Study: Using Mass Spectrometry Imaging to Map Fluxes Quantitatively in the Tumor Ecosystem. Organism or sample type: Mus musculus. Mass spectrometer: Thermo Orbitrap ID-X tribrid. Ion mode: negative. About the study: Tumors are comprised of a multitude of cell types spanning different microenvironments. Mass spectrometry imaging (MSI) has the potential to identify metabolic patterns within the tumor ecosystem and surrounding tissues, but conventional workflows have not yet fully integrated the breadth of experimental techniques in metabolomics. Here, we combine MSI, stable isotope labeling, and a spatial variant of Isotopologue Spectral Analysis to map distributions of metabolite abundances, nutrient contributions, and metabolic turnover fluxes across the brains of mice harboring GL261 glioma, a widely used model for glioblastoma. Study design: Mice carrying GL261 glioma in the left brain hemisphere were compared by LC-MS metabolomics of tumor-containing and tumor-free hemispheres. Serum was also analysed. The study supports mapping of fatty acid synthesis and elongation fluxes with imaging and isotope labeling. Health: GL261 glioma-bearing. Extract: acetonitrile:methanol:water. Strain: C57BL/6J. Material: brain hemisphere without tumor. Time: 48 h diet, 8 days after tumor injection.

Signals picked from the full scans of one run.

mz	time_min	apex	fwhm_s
367.357	0.69	3.7e4	8
339.327	0.69	2.9e4	12
327.233	0.72	3.7e6	8
303.226	0.72	8.8e5	8
325.184	0.72	5.6e5	7
311.169	0.72	4.8e5	8
298.943	0.72	4.4e5	7
331.264	0.72	3.4e5	10
339.199	0.72	2.5e5	7
883.535	0.72	2.3e5	10
297.153	0.72	2.2e5	8
199.169	0.72	2.1e5	8
309.280	0.72	1.8e5	8
329.269	0.72	1.7e5	8
265.148	0.72	1.5e5	8
269.249	0.72	1.5e5	8
329.248	0.72	1.3e5	8
92.726	0.72	1.0e5	7
92.838	0.72	9.2e4	7
311.295	0.72	6.1e4	8
349.238	0.72	5.5e4	8
92.837	0.72	5.1e4	7
239.067	0.72	3.6e4	8
249.150	0.72	3.3e4	8
410.237	0.72	2.9e4	7
303.233	0.74	2.4e7	10
283.264	0.74	1.7e7	8
255.233	0.74	1.5e7	8
281.249	0.74	8.0e6	10
313.238	0.74	1.2e6	8
279.233	0.74	1.1e6	7
239.129	0.74	8.5e5	8
253.218	0.74	7.8e5	8
195.139	0.74	4.3e5	5
305.248	0.74	3.3e5	10
171.138	0.74	3.3e5	8
301.238	0.74	2.0e5	8
327.227	0.74	2.0e5	8
241.217	0.74	1.5e5	8
185.154	0.74	1.1e5	10
248.080	0.74	1.0e5	8
307.264	0.74	9.2e4	10
173.494	0.74	9.1e4	15
327.254	0.74	7.9e4	10
293.168	0.74	7.9e4	7
75.808	0.74	7.0e4	8
607.473	0.74	6.8e4	7
267.233	0.74	5.5e4	7
70.816	0.74	5.2e4	10
297.243	0.74	5.2e4	10
295.228	0.74	4.1e4	8
269.213	0.74	3.7e4	12
299.259	0.74	3.6e4	8
319.227	0.74	3.4e4	7
309.170	0.74	3.1e4	10
293.176	0.77	3.6e6	8
199.170	0.77	1.1e6	7
213.186	0.77	7.8e5	8
301.217	0.77	5.0e5	10
227.202	0.77	4.7e5	8
236.106	0.77	4.7e5	8
790.538	0.77	3.2e5	10
221.155	0.77	3.1e5	10
299.202	0.77	2.1e5	10
766.539	0.77	2.0e5	10
746.512	0.77	1.8e5	12
762.506	0.77	1.7e5	10
774.544	0.77	1.4e5	12
772.528	0.77	7.4e4	8
220.147	0.77	6.6e4	8
750.543	0.77	6.3e4	10
748.528	0.77	5.8e4	7
277.218	0.77	5.7e4	7
225.186	0.77	5.1e4	8
788.521	0.77	4.6e4	8
143.106	0.77	4.4e4	13
722.511	0.77	4.0e4	12
773.530	0.77	3.9e4	8
126.905	0.77	2.7e4	14
157.121	0.80	4.6e5	7
315.196	0.80	1.2e5	8
155.108	0.80	1.1e5	7
169.123	0.80	1.1e5	7
173.118	0.80	7.4e4	8
203.129	0.80	6.5e4	8
317.212	0.80	6.4e4	13
619.288	0.80	6.1e4	10
157.119	0.80	6.0e4	8
187.134	0.80	6.0e4	12
183.139	0.80	5.8e4	8
213.150	0.80	5.3e4	7
568.268	0.80	5.2e4	10
215.165	0.80	5.2e4	10
89.024	0.80	4.0e4	21
229.145	0.80	3.8e4	8
285.222	0.80	3.6e4	8
112.052	0.80	2.8e4	16
318.215	0.80	2.7e4	5
157.123	0.83	8.7e6	7
820.571	0.83	3.4e5	10
185.118	0.83	9.0e4	7
842.554	0.83	8.9e4	8
794.554	0.83	8.9e4	10
804.574	0.83	5.8e4	8
866.554	0.83	5.8e4	10
848.602	0.83	5.0e4	8
201.113	0.83	4.8e4	10
870.585	0.83	4.6e4	12
199.134	0.83	4.2e4	10
189.113	0.83	3.5e4	5
599.320	0.83	3.1e4	8
285.126	0.83	3.1e4	7
868.569	0.83	3.0e4	8
257.155	0.83	2.9e4	7
279.124	0.83	2.8e4	10
229.181	0.83	2.7e4	8
103.040	0.85	4.5e5	17
205.160	0.85	1.2e5	12
103.039	0.85	8.4e4	24
177.092	0.85	4.9e4	8
459.203	0.85	3.8e4	10
173.082	0.85	3.3e4	12
183.102	0.85	3.2e4	7
413.197	0.85	3.0e4	10
277.166	0.85	2.8e4	10
171.103	0.88	4.2e5	7
129.092	0.88	2.5e5	5
242.176	0.88	1.8e5	7
145.087	0.88	1.3e5	8
215.093	0.88	4.3e4	7
241.145	0.88	4.0e4	13
91.021	0.88	3.1e4	33
205.108	0.88	2.8e4	12
183.103	0.91	8.0e4	7
187.097	0.91	6.1e4	10
76.970	0.94	2.2e5	28
91.022	0.94	1.9e5	28
112.986	0.94	1.3e5	8
211.098	0.94	7.5e4	7
174.059	0.94	3.7e4	7
185.082	0.94	3.3e4	12
147.084	0.94	2.7e4	7
149.061	0.97	9.7e4	5
173.118	0.97	8.0e4	10
189.113	0.97	6.8e4	8
524.279	0.97	6.6e4	12
191.129	0.97	6.0e4	7
94.980	0.97	5.9e4	28
227.129	0.97	4.5e4	15
794.557	0.97	4.2e4	10
500.278	0.97	3.6e4	10
112.052	0.97	3.2e4	12
76.969	0.97	3.2e4	17
126.905	0.97	3.1e4	24
762.509	0.97	2.7e4	10
157.087	0.99	1.7e5	10
556.325	0.99	1.4e5	9
482.255	0.99	1.2e5	10
147.085	0.99	1.2e5	5
582.341	0.99	4.8e4	10
468.239	0.99	3.1e4	10
151.076	0.99	3.0e4	7
480.310	0.99	2.8e4	10
584.356	0.99	2.7e4	10
169.087	1.02	3.8e4	7
91.022	1.08	2.4e5	7
89.024	1.08	8.5e4	12
104.043	1.08	6.4e4	5
166.054	1.08	6.3e4	15
101.024	1.08	5.8e4	5
85.029	1.08	4.0e4	7
83.025	1.08	3.3e4	7
87.009	1.08	3.1e4	9
128.035	1.14	4.5e4	9
94.981	1.17	4.2e5	7
75.008	1.20	8.2e4	8
116.928	1.23	4.1e4	13
820.572	1.27	6.2e4	20
834.531	1.27	3.9e4	15
75.009	1.33	6.5e5	9
75.009	1.39	6.1e5	8
94.981	1.39	4.5e5	8
115.003	1.39	8.2e4	6
91.022	1.39	6.5e4	9
194.906	1.39	3.1e4	40
129.019	1.42	4.7e4	11
108.996	1.42	3.3e4	21
75.009	1.52	4.8e5	8
115.004	1.52	1.8e5	11
116.928	1.52	9.8e4	19
112.985	1.52	4.5e4	15
76.970	1.55	1.7e5	28
94.981	1.58	5.2e5	13
91.022	1.58	1.7e5	11
820.571	1.58	5.7e4	30
99.926	1.58	4.9e4	8
93.001	1.58	2.8e4	13
116.928	1.67	3.0e5	6
820.575	1.67	3.5e4	11
94.981	1.71	4.8e5	10
112.052	1.71	4.0e4	28
117.929	1.71	3.4e4	13
112.985	1.74	8.8e4	17
166.054	1.74	5.9e4	21
99.926	1.74	5.9e4	13
556.325	1.74	2.8e4	11
94.980	1.77	5.7e4	8
89.024	1.80	1.0e6	21
83.025	1.80	1.8e5	8
237.125	1.80	3.8e4	11
121.041	1.83	4.2e4	36
145.014	1.83	3.8e4	6
771.930	1.86	3.8e4	5
236.005	1.86	3.3e4	7
89.024	1.89	3.2e6	9
94.981	1.89	5.7e5	15
482.254	1.89	2.7e5	7
76.970	1.89	2.3e5	23
103.040	1.89	1.4e5	24
283.265	1.89	4.2e4	18
187.041	1.92	6.9e4	6
89.024	1.96	2.7e6	7
218.103	1.96	1.8e5	11
166.018	1.96	5.5e4	9
187.042	2.02	2.9e5	7
89.024	2.11	6.2e6	11
89.024	2.11	8.5e5	11
187.042	2.11	5.4e5	9
90.028	2.11	2.5e5	11
76.970	2.11	1.3e5	9
94.981	2.17	4.2e5	7
89.023	2.17	1.0e5	11
111.020	2.20	7.8e4	11
181.051	2.20	4.2e4	8
166.054	2.23	3.3e4	8
76.970	2.27	1.9e5	10
103.040	2.30	2.5e5	11
91.022	2.30	1.4e5	15
172.958	2.30	2.9e4	8
94.981	2.33	6.7e5	10
94.980	2.33	8.9e4	13
194.906	2.33	3.8e4	23
152.002	2.36	1.5e5	6
134.047	2.36	1.2e5	12
116.928	2.36	5.0e4	21
166.054	2.36	4.9e4	22
95.980	2.36	3.6e4	32
96.977	2.36	2.8e4	37
89.024	2.43	7.4e5	13
103.040	2.43	2.6e5	9
152.002	2.46	3.5e5	13
134.047	2.49	6.9e5	7
152.000	2.52	3.7e4	6
107.036	2.55	7.3e4	7
135.044	2.55	3.2e4	7
91.022	2.58	1.5e5	22
76.970	2.61	2.3e5	30
128.035	2.61	3.5e4	13
112.051	2.61	2.7e4	32
134.047	2.64	2.8e6	11
107.036	2.64	8.7e4	11
129.019	2.64	4.3e4	24
92.025	2.64	3.4e4	11
533.186	2.67	1.6e5	16
312.095	2.67	4.7e4	14
266.089	2.70	1.1e5	13
129.019	2.73	4.8e4	7
112.985	2.73	2.8e4	26
94.981	2.76	6.4e5	18
124.991	2.76	1.4e5	5
128.035	2.79	1.6e5	9
91.022	2.79	1.4e5	9
79.957	2.79	5.0e4	7
201.113	2.82	3.4e4	9
75.009	2.82	2.6e4	13
124.991	2.86	2.5e5	8
103.040	2.89	2.7e5	30
112.051	2.89	4.0e4	17
95.980	2.89	3.6e4	40
76.970	2.92	2.2e5	11
91.040	2.92	4.0e4	8
94.981	2.98	6.6e5	27
128.035	2.98	2.1e5	12
75.009	2.98	7.4e4	8
201.113	2.98	4.8e4	10
255.233	3.02	8.3e4	177
166.054	3.02	5.2e4	38
116.928	3.02	4.0e4	15
111.019	3.02	3.4e4	6
154.947	3.02	3.4e4	53
172.958	3.02	3.1e4	17
75.008	3.05	3.2e4	6
75.009	3.08	2.3e5	6
111.020	3.08	1.5e5	6
91.022	3.08	1.4e5	8
129.019	3.08	4.6e4	31
194.906	3.08	3.0e4	40
171.066	3.11	3.2e4	8
103.040	3.14	2.2e5	12
111.020	3.18	4.0e5	8
76.970	3.18	2.2e5	27
135.031	3.18	1.0e5	8
75.009	3.21	5.8e5	11
243.062	3.21	2.3e5	15
75.008	3.21	9.3e4	8
116.928	3.21	4.3e4	13
306.058	3.21	3.5e4	17
127.076	3.24	5.0e4	8
76.970	3.27	2.2e5	59
171.066	3.27	1.9e5	10
217.083	3.27	3.2e4	13
135.031	3.30	4.9e5	10
92.025	3.30	8.3e4	11
80.917	3.33	1.7e5	8
94.979	3.33	7.0e4	10
78.919	3.37	1.8e5	12
78.918	3.40	2.6e4	13
103.040	3.43	3.1e5	25
91.022	3.43	1.4e5	21
116.928	3.43	4.2e4	12
187.072	3.43	3.3e4	13
194.906	3.46	3.5e4	8
103.040	3.50	2.9e5	8
112.985	3.50	3.1e4	27
94.981	3.53	6.8e5	13
94.980	3.53	8.9e4	13
166.054	3.53	6.6e4	15
154.947	3.53	4.6e4	31
164.071	3.53	3.9e4	6
95.980	3.53	3.7e4	17
89.024	3.56	1.4e5	23
116.928	3.59	5.8e4	10
172.958	3.63	5.1e4	27
76.970	3.66	2.1e5	14
94.980	3.72	1.3e5	19
166.054	3.75	7.2e4	40
116.928	3.79	7.7e4	30
194.906	3.79	7.6e4	31
78.959	3.79	3.0e4	14
191.020	3.79	3.0e4	25
94.981	3.82	6.7e5	19
152.996	3.82	4.4e4	8
95.980	3.82	3.7e4	32
103.040	3.85	3.1e5	15
76.970	3.85	2.0e5	14
708.348	3.88	1.3e5	13
151.026	3.91	2.0e5	10
91.022	3.91	1.3e5	10
103.039	3.91	3.6e4	15
134.894	3.95	8.7e4	9
105.019	3.95	3.2e4	19
130.087	3.98	4.7e4	9
78.959	3.98	3.6e4	17
152.996	4.01	5.8e4	15
130.087	4.07	1.1e5	9
89.024	4.13	1.3e5	9
267.074	4.16	1.8e6	13
134.894	4.16	2.9e5	9
303.050	4.16	1.5e5	11
136.892	4.16	9.3e4	13
226.993	4.16	7.9e4	15
103.039	4.16	4.6e4	11
134.893	4.16	4.6e4	9
208.986	4.16	4.5e4	16
135.029	4.16	4.0e4	7
208.935	4.16	4.0e4	16
571.130	4.16	3.7e4	11
268.070	4.16	3.0e4	13
535.155	4.16	2.7e4	9
226.996	4.19	6.8e5	16
149.045	4.19	3.7e4	11
135.895	4.19	2.9e4	15
119.035	4.19	2.9e4	5
226.012	4.19	2.8e4	16
96.970	4.19	2.7e4	15
89.024	4.22	1.2e5	13
135.030	4.25	1.5e5	11
197.808	4.25	3.7e4	7
191.020	4.25	3.7e4	28
94.981	4.28	6.1e5	7
91.022	4.28	1.2e5	15
129.019	4.28	9.4e4	57
99.009	4.28	3.8e4	28
116.928	4.32	5.5e4	8
130.087	4.32	5.1e4	10
103.040	4.35	2.8e5	19
173.009	4.35	3.6e4	24
111.009	4.35	3.1e4	32
94.981	4.38	6.8e5	19
194.906	4.38	5.4e4	29
172.958	4.38	5.3e4	8
76.970	4.41	2.1e5	37
254.015	4.41	1.5e5	33
179.056	4.41	1.0e5	15
95.980	4.41	3.4e4	19
91.022	4.44	1.3e5	10
76.969	4.44	2.9e4	6
91.022	4.64	1.4e5	29
94.981	4.67	6.7e5	8
203.083	4.67	1.1e5	8
